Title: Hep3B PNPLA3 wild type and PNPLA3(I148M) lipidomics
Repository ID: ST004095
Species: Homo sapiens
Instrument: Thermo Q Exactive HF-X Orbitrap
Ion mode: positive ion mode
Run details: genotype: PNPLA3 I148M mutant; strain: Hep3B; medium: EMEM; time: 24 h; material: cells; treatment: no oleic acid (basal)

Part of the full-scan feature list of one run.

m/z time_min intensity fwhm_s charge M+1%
887.689 18.48 1.7e6 6 1 64
819.646 18.48 1.4e6 6 1 56
864.763 18.48 9.6e5 14 - -
909.743 18.48 9.4e5 6 1 80
670.633 18.48 6.8e5 8 - -
1470.018 18.50 1.5e6 8 1 31
898.725 18.50 1.4e6 22 1 58
776.748 18.50 7.2e5 5 1 43
804.682 18.51 2.0e6 20 1 48
383.331 18.51 1.4e6 5 - -
1450.982 18.51 1.0e6 8 - -
915.782 18.51 5.1e5 6 - -
1351.374 18.53 1.2e6 4 1 88
1350.372 18.53 8.0e5 4 - -
1471.957 18.53 7.2e5 10 1 98
888.764 18.53 6.8e5 6 1 68
1428.990 18.54 2.3e6 9 1 87
811.622 18.54 6.0e5 26 - -
769.631 18.56 3.4e6 9 1 54
743.614 18.56 2.5e6 5 - -
830.698 18.56 1.2e6 27 - -
658.647 18.56 1.2e6 4 1 45
785.607 18.56 1.1e6 9 - -
549.488 18.56 8.1e5 7 1 49
680.703 18.56 7.8e5 4 1 56
1364.959 18.57 1.1e6 12 1 86
820.703 18.57 6.2e5 22 1 77
840.763 18.57 5.7e5 4 - -
916.739 18.61 3.8e6 5 1 64
921.695 18.61 7.9e5 5 - -
802.694 18.61 6.8e5 12 1 53
872.712 18.63 3.2e6 32 1 54
700.658 18.63 2.3e6 5 1 41
1373.949 18.63 1.3e6 13 1 72
947.710 18.63 8.6e5 6 1 69
384.325 18.63 7.9e5 176 - -
1395.929 18.63 6.6e5 10 1 88
678.676 18.64 6.0e6 8 1 40
660.665 18.64 4.0e6 8 1 42
942.755 18.64 4.0e6 6 1 74
846.696 18.64 2.9e6 29 1 52
890.723 18.64 8.2e5 5 1 70
1517.022 18.64 7.7e5 9 1 91
864.764 18.64 6.9e5 7 - -
722.712 18.64 6.8e5 7 1 61
970.773 18.64 6.2e5 9 1 53
890.779 18.64 5.2e5 42 - -
1455.005 18.66 1.5e6 11 1 87
795.647 18.67 2.2e6 20 1 56
1421.941 18.67 2.0e6 9 1 83
757.631 18.67 1.2e6 9 1 49
685.554 18.67 6.6e5 9 1 49
277.216 18.69 7.4e5 8 - -
871.678 18.71 6.5e6 8 1 39
369.351 18.71 3.5e6 10 1 27
887.652 18.71 2.3e6 8 1 57
726.660 18.71 2.1e6 6 1 59
922.751 18.71 1.2e6 6 1 55
663.570 18.71 1.2e6 7 1 55
521.456 18.71 8.3e5 8 - -
731.615 18.71 6.0e5 7 - -
845.663 18.72 5.7e6 5 1 46
1399.964 18.72 4.3e6 10 1 72
861.637 18.72 2.3e6 5 1 59
896.736 18.72 1.3e6 5 - -
495.440 18.72 7.4e5 6 1 48
547.472 18.72 6.4e5 15 1 57
908.768 18.72 5.0e5 6 1 88
778.692 18.73 5.5e6 19 1 55
752.676 18.73 5.1e6 9 1 53
295.227 18.73 8.0e5 9 - -
383.331 18.75 6.0e6 10 1 24
897.694 18.75 3.3e6 11 1 40
941.803 18.75 1.0e6 14 - -
913.668 18.75 9.8e5 12 1 67
1493.021 18.76 3.5e6 10 1 92
967.819 18.76 1.7e6 22 1 64
573.487 18.76 9.7e5 15 1 52
948.765 18.76 5.8e5 13 1 70
1425.979 18.78 5.3e6 9 1 82
1447.956 18.78 2.5e6 10 1 96
776.749 18.78 6.6e5 9 1 60
764.748 18.78 6.5e5 4 1 37
1519.034 18.78 5.7e5 19 1 89
750.733 18.78 5.5e5 5 - -
894.809 18.79 1.1e6 7 1 69
790.762 18.79 6.1e5 6 1 68
892.794 18.81 1.1e6 5 - -
1424.392 18.81 5.5e5 4 1 131
855.727 18.82 1.2e6 11 - -
828.709 18.82 1.2e6 5 - -
893.796 18.82 9.9e5 5 - -
840.764 18.82 5.1e5 5 1 71
968.770 18.84 4.7e6 5 1 91
923.710 18.84 1.2e6 12 1 61
866.779 18.84 1.2e6 5 1 72
868.794 18.84 1.1e6 6 1 47
995.784 18.84 9.3e5 7 1 64
973.726 18.84 8.8e5 5 1 68
858.693 18.84 7.7e5 8 - -
551.503 18.84 6.7e5 7 1 51
922.723 18.84 5.2e5 9 - -
602.522 18.84 5.0e5 22 - -
947.710 18.85 2.6e6 5 1 64
963.683 18.87 1.1e6 5 1 79
809.663 18.87 6.8e5 15 1 46
599.503 18.87 6.3e5 16 1 45
546.285 18.87 6.1e5 41 - -
804.711 18.88 2.7e6 28 1 71
1451.994 18.88 2.5e6 10 1 93
1404.990 18.88 1.5e6 11 1 92
1473.972 18.88 1.4e6 10 1 84
854.724 18.90 1.9e6 11 - -
783.645 18.91 1.1e6 11 1 48
902.818 18.91 5.5e5 12 - -
1431.006 18.93 4.3e6 11 1 85
942.807 18.93 7.8e5 25 1 61
847.677 18.94 4.2e6 6 1 61
894.809 18.94 8.4e5 5 - -
1413.981 18.94 5.9e5 10 - -
800.686 18.94 5.8e5 38 - -
821.663 18.96 4.9e6 5 1 57
837.637 18.96 1.4e6 5 1 63
896.711 18.96 9.5e5 5 - -
898.756 18.96 7.7e5 6 1 72
956.769 18.96 7.4e5 11 1 67
930.755 18.96 6.7e5 5 1 56
790.692 18.97 6.8e6 6 1 56
873.691 18.97 3.4e6 5 1 63
795.647 18.97 1.4e6 5 1 58
863.651 18.97 1.2e6 7 1 61
889.668 18.97 1.1e6 6 1 71
924.765 18.97 7.5e5 5 1 72
868.790 18.97 6.9e5 4 - -
885.673 18.97 5.7e5 4 - -
940.882 18.97 5.3e5 5 1 52
900.713 18.99 7.6e5 5 - -
880.715 19.00 3.9e6 4 - -
1495.036 19.00 3.8e6 12 1 92
367.336 19.00 8.4e5 6 - -
832.730 19.00 6.7e5 6 - -
813.637 19.02 4.9e6 18 1 53
848.733 19.02 4.6e6 16 1 59
1457.021 19.02 3.4e6 9 1 91
682.615 19.02 8.6e5 5 - -
904.831 19.02 6.1e5 19 - -
1572.337 19.03 1.0e6 9 1 92
297.242 19.03 9.4e5 6 - -
1366.974 19.03 7.0e5 13 1 79
709.623 19.03 5.3e5 5 - -
1515.350 19.05 3.2e6 5 1 97
1541.365 19.05 2.8e6 6 1 111
808.740 19.05 2.6e6 9 1 54
1520.304 19.05 1.9e6 6 1 112
1489.334 19.05 1.9e6 4 1 97
1494.288 19.05 1.3e6 4 1 92
703.540 19.05 6.1e5 55 - -
716.630 19.05 5.2e5 40 - -
745.626 19.06 6.9e6 5 1 40
880.739 19.06 6.7e6 4 1 67
822.717 19.06 6.4e6 8 1 54
994.785 19.06 5.5e6 5 1 90
854.723 19.06 5.4e6 5 1 52
787.622 19.06 5.3e6 9 1 55
523.472 19.06 4.9e6 5 1 33
467.409 19.06 4.2e6 7 1 34
1392.990 19.06 3.1e6 11 1 89
796.700 19.06 2.7e6 5 1 58
1546.319 19.06 1.9e6 7 1 91
761.605 19.06 1.8e6 5 1 70
1567.381 19.06 1.5e6 7 1 126
725.687 19.06 1.4e6 48 1 48
214.374 19.06 1.1e6 19 - -
724.682 19.06 8.8e5 4 - -
1594.398 19.06 7.5e5 13 1 67
774.661 19.06 7.2e5 5 - -
1439.996 19.06 5.4e5 9 - -
549.487 19.08 6.7e6 7 1 42
547.472 19.08 5.7e6 9 1 42
493.425 19.08 5.4e6 7 1 37
906.754 19.08 3.6e6 11 1 71
776.749 19.08 1.2e6 4 1 44
802.765 19.08 1.2e6 8 1 65
878.816 19.08 1.1e6 7 1 45
760.522 19.08 9.3e5 7 - -
772.936 19.08 8.6e5 7 1 62
218.211 19.08 6.9e5 47 - -
783.726 19.08 6.6e5 5 - -
520.508 19.09 4.6e6 5 1 46
1401.979 19.09 2.4e6 11 1 80
973.726 19.09 2.1e6 4 1 60
1423.959 19.09 1.4e6 10 1 69
989.699 19.09 8.3e5 4 1 77
804.778 19.11 2.0e6 5 1 45
519.440 19.11 1.8e6 13 - -
874.749 19.11 1.8e6 12 1 70
778.763 19.11 1.8e6 5 1 69
282.279 19.11 1.0e6 34 - -
384.325 19.11 9.6e5 47 - -
452.394 19.11 9.0e5 305 - -
279.232 19.11 5.1e5 17 - -
945.772 19.12 5.5e6 10 - -
839.653 19.12 2.5e6 20 1 79
1599.358 19.12 5.6e5 9 - -
892.738 19.14 3.8e6 4 1 60
1427.994 19.15 5.1e6 11 1 97
1449.971 19.15 2.9e6 8 1 71
518.493 19.15 1.6e6 5 1 35
932.770 19.15 1.6e6 7 1 82
573.487 19.15 1.3e6 18 - -
950.783 19.15 1.1e6 6 1 61
1403.985 19.15 1.0e6 12 - -
924.765 19.16 2.1e6 7 1 77
863.651 19.16 1.7e6 5 1 50
898.752 19.16 1.5e6 4 1 53
910.788 19.16 9.5e5 4 1 69
865.660 19.16 8.9e5 5 1 73
1483.035 19.16 7.7e5 10 1 77
885.770 19.16 6.4e5 4 - -
688.630 19.16 6.2e5 17 - -
273.185 19.16 5.3e5 11 - -
847.677 19.18 6.3e6 4 1 51
889.668 19.18 3.0e6 6 1 54
883.758 19.19 7.4e5 5 - -
841.656 19.19 6.2e5 11 - -
601.518 19.21 2.5e6 11 1 39
520.444 19.21 7.4e5 11 - -
1454.010 19.22 3.9e6 10 - -
1475.986 19.24 1.8e6 11 1 90
1655.391 19.24 1.1e6 4 1 129
724.681 19.24 1.0e6 5 - -
698.665 19.24 6.9e5 4 - -
936.743 19.25 5.2e6 5 1 64
901.646 19.25 4.1e6 5 1 66
577.518 19.25 2.0e6 7 1 54
671.503 19.25 1.7e6 5 - -
781.613 19.25 1.7e6 5 1 72
535.378 19.25 1.6e6 4 1 41
467.315 19.25 1.4e6 5 - -
399.252 19.25 1.4e6 5 - -
739.568 19.25 1.4e6 5 1 49
645.489 19.25 1.2e6 7 1 57
1743.400 19.25 1.0e6 4 1 138
577.424 19.25 9.5e5 4 - -
523.378 19.25 8.5e5 4 - -
313.273 19.25 7.5e5 14 - -
237.112 19.25 7.3e5 4 - -
993.845 19.25 6.8e5 4 - -
211.133 19.25 5.7e5 137 - -
1682.411 19.25 5.5e5 5 - -
873.126 19.25 5.2e5 4 - -
830.724 19.27 3.2e6 6 1 54
551.503 19.27 2.6e6 4 1 51
603.440 19.27 2.0e6 5 1 39
713.550 19.27 1.4e6 4 1 57
441.300 19.27 1.1e6 4 - -
1268.164 19.27 1.1e6 4 - -
591.440 19.27 1.0e6 4 - -
509.362 19.27 9.6e5 4 - -
1630.377 19.27 9.2e5 4 - -
991.714 19.27 8.9e5 6 - -
659.508 19.27 8.9e5 11 - -
727.565 19.27 8.7e5 4 - -
664.696 19.27 7.1e5 5 - -
331.190 19.27 6.3e5 4 - -
977.748 19.27 5.9e5 7 - -
856.739 19.28 5.8e6 11 - -
1455.013 19.28 4.1e6 10 1 41
1250.135 19.28 1.8e6 5 1 69
965.700 19.28 1.6e6 4 1 65
761.587 19.28 1.0e6 30 - -
958.784 19.28 8.7e5 7 1 77
599.503 19.28 7.9e5 10 1 40
1415.991 19.28 5.8e5 10 - -
996.801 19.30 5.9e6 9 1 87
949.725 19.30 3.7e6 4 1 74
1434.024 19.30 1.8e6 11 1 50
1000.797 19.30 1.1e6 4 - -
1574.431 19.30 7.1e5 4 - -
536.437 19.30 6.3e5 4 - -
537.442 19.30 5.2e5 5 - -
975.741 19.31 2.2e6 7 1 63
1023.817 19.31 9.1e5 5 - -
992.717 19.31 7.5e5 5 - -
1223.109 19.31 6.9e5 4 - -
866.779 19.31 5.6e5 4 - -
313.143 19.31 5.3e5 124 - -
1565.414 19.33 9.2e5 4 1 83
338.341 19.33 9.0e5 145 - -
1022.817 19.33 8.7e5 4 - -
862.700 19.33 5.1e5 4 - -
811.678 19.34 5.2e6 15 1 57
857.742 19.34 3.7e6 11 - -
862.749 19.34 1.2e6 17 1 82
545.456 19.34 8.6e5 8 - -
886.784 19.34 6.7e5 10 1 67
408.368 19.34 6.2e5 189 - -
574.491 19.34 5.4e5 15 - -
790.689 19.34 5.3e5 5 - -
785.662 19.36 4.8e6 8 1 58
1433.021 19.36 2.3e6 11 - -
1497.051 19.36 2.1e6 12 1 91
535.471 19.36 2.1e6 7 1 51
836.731 19.36 1.8e6 8 1 63
977.801 19.36 1.4e6 12 - -
1407.004 19.36 6.9e5 13 1 108
649.518 19.36 6.5e5 4 - -
391.284 19.36 5.7e5 123 - -
557.445 19.36 5.2e5 7 - -
1459.035 19.37 3.7e6 9 1 79
509.456 19.37 1.6e6 5 - -
561.487 19.37 1.4e6 6 1 36
801.636 19.37 1.1e6 9 1 81
895.654 19.37 1.1e6 5 - -
1771.477 19.37 1.1e6 4 1 138
1683.445 19.37 9.9e5 4 1 79
886.979 19.37 9.5e5 7 - -
1695.444 19.37 8.9e5 6 1 122
902.633 19.37 8.6e5 7 - -
330.263 19.37 7.1e5 6 - -
781.667 19.37 6.7e5 5 - -
223.690 19.37 5.9e5 5 - -
1689.398 19.37 5.5e5 6 - -
681.483 19.37 5.2e5 29 - -
1664.388 19.37 5.2e5 4 - -
1267.137 19.37 5.0e5 10 - -
915.683 19.39 6.6e6 8 1 65
889.667 19.39 5.8e6 5 1 65
924.764 19.39 5.7e6 5 1 46
549.487 19.39 4.3e6 9 1 52
523.472 19.39 4.3e6 5 1 38
936.797 19.39 2.2e6 8 1 70
1746.461 19.39 1.9e6 4 1 102
623.503 19.39 1.6e6 6 1 51
495.440 19.39 1.5e6 5 - -
507.440 19.39 1.5e6 6 1 39
658.596 19.39 1.5e6 92 - -
1657.427 19.39 1.3e6 4 1 72
595.471 19.39 1.1e6 4 - -
878.730 19.39 1.0e6 6 - -
1745.458 19.39 1.0e6 4 - -
481.425 19.39 1.0e6 6 - -
759.643 19.39 9.8e5 5 - -
563.503 19.39 9.4e5 5 - -
1721.454 19.39 8.3e5 6 1 152
852.714 19.39 8.2e5 5 - -
828.655 19.39 7.8e5 15 - -
223.684 19.39 6.4e5 7 - -
483.408 19.39 6.3e5 23 - -
239.149 19.39 5.9e5 39 - -
1633.422 19.39 5.5e5 4 - -
887.970 19.39 5.4e5 6 - -
950.779 19.40 5.3e6 7 1 60
621.488 19.40 1.1e6 5 1 43
285.242 19.40 5.1e5 18 - -
778.763 19.41 1.4e6 5 1 68
804.780 19.41 1.0e6 5 1 53
533.456 19.41 5.7e5 11 - -
1442.004 19.41 5.5e5 10 - -
797.660 19.43 2.1e6 6 - -
848.732 19.43 6.5e5 4 - -
1022.815 19.44 1.2e6 4 1 86
234.097 19.44 9.7e5 132 - -
913.725 19.44 8.2e5 10 1 58
419.315 19.46 1.2e6 129 - -
967.714 19.46 1.1e6 10 - -
996.801 19.47 5.5e6 5 1 74
1565.414 19.47 2.2e6 5 1 113
976.794 19.47 2.0e6 13 - -
1548.385 19.47 9.1e5 5 1 129
682.615 19.47 7.4e5 4 - -
938.781 19.47 5.9e5 4 - -
1369.993 19.47 5.8e5 8 - -
1425.976 19.47 5.5e5 9 1 111
856.739 19.49 7.2e6 5 1 65
859.757 19.49 6.9e6 15 - -
941.699 19.49 3.0e6 13 1 57
746.658 19.49 3.0e6 189 - -
369.351 19.49 2.5e6 10 - -
887.709 19.49 1.7e6 7 1 65
863.709 19.49 1.1e6 10 1 72
1404.998 19.49 9.6e5 11 - -
861.695 19.49 9.5e5 4 - -
962.813 19.49 9.1e5 6 1 66
931.915 19.49 8.9e5 6 1 78
1485.050 19.49 7.4e5 8 1 105
516.514 19.49 6.0e5 4 - -
903.683 19.49 6.0e5 6 - -
970.785 19.50 4.2e6 5 1 68
837.693 19.50 2.4e6 13 1 60
759.673 19.50 2.0e6 47 - -
969.836 19.50 1.9e6 14 1 74
704.630 19.50 1.3e6 233 - -
853.667 19.50 8.3e5 8 1 65
1002.812 19.50 8.3e5 11 1 59
888.765 19.50 8.3e5 14 - -
961.801 19.50 5.9e5 12 - -
1377.981 19.50 5.6e5 7 1 102
1421.020 19.52 6.5e6 11 1 81
1395.006 19.52 2.8e6 11 1 92
